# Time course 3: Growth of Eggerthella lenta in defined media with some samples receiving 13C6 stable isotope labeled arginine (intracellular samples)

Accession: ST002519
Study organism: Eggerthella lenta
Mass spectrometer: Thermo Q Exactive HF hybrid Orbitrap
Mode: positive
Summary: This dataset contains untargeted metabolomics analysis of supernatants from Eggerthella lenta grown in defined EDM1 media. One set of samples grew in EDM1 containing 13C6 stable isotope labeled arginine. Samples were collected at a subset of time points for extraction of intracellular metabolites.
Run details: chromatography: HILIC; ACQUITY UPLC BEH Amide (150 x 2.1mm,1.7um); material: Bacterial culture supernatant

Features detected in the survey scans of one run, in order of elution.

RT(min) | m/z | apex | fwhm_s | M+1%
2.42 | 460.270 | 2.5e4 | 6 | -
2.42 | 155.118 | 2.3e4 | 21 | -
2.43 | 214.122 | 1.0e5 | 2 | -
2.43 | 214.053 | 6.5e4 | 3 | -
2.43 | 302.269 | 3.2e4 | 7 | -
2.43 | 312.166 | 2.8e4 | 9 | -
2.43 | 118.089 | 2.2e4 | 6 | -
2.44 | 195.401 | 2.5e4 | 5 | -
2.45 | 214.067 | 1.6e5 | 8 | -
2.45 | 213.208 | 8.3e4 | 8 | -
2.46 | 196.187 | 5.9e4 | 11 | -
2.46 | 462.147 | 2.9e4 | 13 | -
2.46 | 157.097 | 2.6e4 | 10 | -
2.46 | 286.274 | 2.5e4 | 13 | -
2.46 | 69.070 | 2.5e4 | 20 | -
2.46 | 75.094 | 2.2e4 | 8 | -
2.47 | 272.295 | 2.0e5 | 4 | -
2.47 | 214.051 | 7.0e4 | 10 | -
2.47 | 213.161 | 3.4e4 | 5 | -
2.47 | 107.967 | 2.3e4 | 22 | -
2.48 | 112.018 | 4.0e4 | 14 | -
2.48 | 200.075 | 3.0e4 | 10 | -
2.49 | 88.076 | 2.5e5 | 11 | -
2.49 | 75.100 | 1.9e5 | 6 | -
2.50 | 139.050 | 1.3e5 | 3 | -
2.50 | 316.321 | 9.7e4 | 4 | -
2.50 | 106.050 | 4.5e4 | 11 | -
2.50 | 117.066 | 2.4e4 | 15 | -
2.50 | 142.159 | 2.3e4 | 6 | -
2.51 | 214.130 | 5.0e4 | 7 | -
2.51 | 268.140 | 3.8e4 | 10 | -
2.51 | 300.202 | 3.6e4 | 29 | -
2.51 | 173.128 | 2.8e4 | 5 | -
2.52 | 196.178 | 2.2e5 | 9 | -
2.52 | 197.168 | 1.2e5 | 10 | -
2.52 | 196.184 | 1.1e5 | 44 | -
2.52 | 215.109 | 5.2e4 | 9 | -
2.52 | 158.019 | 4.2e4 | 4 | -
2.52 | 198.200 | 3.8e4 | 17 | -
2.52 | 144.987 | 2.5e4 | 16 | -
